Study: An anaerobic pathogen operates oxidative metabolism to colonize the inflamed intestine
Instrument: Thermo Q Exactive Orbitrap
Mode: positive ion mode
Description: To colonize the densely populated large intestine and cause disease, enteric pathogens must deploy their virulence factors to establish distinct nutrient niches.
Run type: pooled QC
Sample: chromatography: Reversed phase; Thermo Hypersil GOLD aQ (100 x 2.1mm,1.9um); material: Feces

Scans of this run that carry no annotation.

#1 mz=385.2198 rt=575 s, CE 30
70.065 1%
72.081 2%
84.044 1%
86.097 3%
107.049 1%
125.011 1%
130.086 1%
151.039 1%
154.019 1%
220.133 1%
337.071 2%
367.082 2%
385.220 100%

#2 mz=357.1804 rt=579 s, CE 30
70.065 5%
72.081 6%
74.024 7%
84.081 6%
86.097 12%
96.045 8%
105.070 6%
107.967 12%
116.071 5%
130.087 8%
212.102 6%
269.082 5%
351.427 5%
357.183 100%

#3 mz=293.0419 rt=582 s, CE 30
72.081 13%
81.071 6%
84.081 6%
86.097 15%
99.909 5%
176.068 14%
211.245 9%
281.963 6%
293.042 100%

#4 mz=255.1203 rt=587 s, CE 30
57.070 5%
69.070 5%
71.085 5%
81.071 6%
83.086 6%
84.082 5%
93.070 5%
95.086 5%
97.102 4%
135.080 5%
135.117 5%
219.138 12%
237.149 14%
255.119 100%

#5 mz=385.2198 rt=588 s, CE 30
55.900 3%
70.065 3%
70.980 3%
72.081 4%
84.081 5%
86.097 8%
131.904 3%
180.102 7%
249.772 3%
385.220 100%

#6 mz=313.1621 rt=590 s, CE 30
70.066 1%
72.908 1%
86.097 1%
88.962 1%
120.081 1%
154.086 1%
208.933 1%
208.953 2%
267.063 1%
313.162 100%

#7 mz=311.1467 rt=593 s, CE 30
86.960 1%
104.052 2%
104.877 1%
120.081 2%
123.080 1%
180.101 2%
248.958 1%
249.146 2%
311.146 100%

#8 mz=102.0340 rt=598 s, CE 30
56.965 100%
60.044 89%
60.081 62%
60.986 56%
70.013 44%
74.060 38%
74.096 35%
78.997 56%
79.018 81%
97.008 95%

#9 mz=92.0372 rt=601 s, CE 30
52.019 51%
56.510 26%
61.697 30%
72.392 29%
73.457 31%
76.993 29%
89.002 100%
89.564 28%

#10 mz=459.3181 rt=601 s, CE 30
86.097 7%
255.065 100%

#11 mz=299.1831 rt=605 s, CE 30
70.065 4%
95.086 2%
116.070 8%
140.070 3%
237.831 2%
299.183 100%

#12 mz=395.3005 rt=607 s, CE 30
70.065 65%
72.081 53%
84.081 54%
86.097 77%
95.050 53%
109.065 40%
116.071 43%
136.975 30%
208.861 100%
249.184 33%
317.115 88%
349.142 56%
366.085 32%

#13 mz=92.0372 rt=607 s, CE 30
52.019 70%
79.997 58%
89.002 100%
90.001 59%

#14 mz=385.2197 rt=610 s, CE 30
70.065 4%
72.081 6%
84.081 6%
86.097 10%
121.028 4%
157.999 4%
210.994 3%
385.220 100%

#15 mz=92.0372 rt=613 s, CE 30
52.019 76%
75.904 35%
89.002 100%
90.001 39%

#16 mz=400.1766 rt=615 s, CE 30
177.110 6%
193.142 7%
217.143 5%
234.149 39%
235.152 100%
236.155 12%
237.157 12%

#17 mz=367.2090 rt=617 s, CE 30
54.071 2%
86.097 5%
102.091 3%
164.109 4%
215.964 3%
250.143 4%
264.244 3%
303.194 4%
320.729 3%
349.203 5%
367.210 100%

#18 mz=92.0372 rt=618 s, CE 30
52.019 68%
53.374 48%
55.429 48%
59.561 52%
60.652 50%
72.615 48%
79.002 59%
81.224 60%
89.002 100%

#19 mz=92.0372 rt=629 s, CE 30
50.965 32%
52.019 100%
64.342 33%
67.777 32%
88.856 31%
89.002 82%

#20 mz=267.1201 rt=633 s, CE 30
209.882 1%
267.120 100%

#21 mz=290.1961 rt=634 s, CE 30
57.916 86%
165.945 86%
218.963 100%

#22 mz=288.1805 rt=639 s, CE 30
85.118 96%
104.042 100%
127.039 93%

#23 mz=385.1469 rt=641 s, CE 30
86.097 13%
141.862 6%
151.039 100%
167.019 7%
209.898 14%
385.146 50%

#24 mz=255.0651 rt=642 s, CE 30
255.065 100%
255.115 1%

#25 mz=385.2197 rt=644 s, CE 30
59.951 2%
70.065 2%
84.081 2%
86.097 3%
151.039 3%
155.892 2%
217.974 2%
298.776 2%
385.219 100%

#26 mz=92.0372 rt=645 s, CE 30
52.019 87%
55.043 41%
56.547 40%
89.003 100%

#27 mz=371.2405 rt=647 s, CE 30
73.047 2%
84.081 2%
89.896 2%
129.055 2%
163.023 2%
191.082 2%
279.154 3%
285.010 2%
298.987 2%
325.154 3%
355.071 2%
371.243 100%

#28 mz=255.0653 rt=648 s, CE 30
57.070 6%
71.086 8%
97.065 7%
109.101 6%
141.985 5%
173.134 5%
212.796 6%
219.211 6%
255.065 100%

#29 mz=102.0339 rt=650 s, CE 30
56.965 83%
60.045 81%
60.081 60%
70.013 54%
74.060 50%
78.998 50%
79.018 40%
97.008 100%

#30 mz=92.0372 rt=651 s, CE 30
52.018 80%
75.981 36%
89.002 100%
90.000 35%
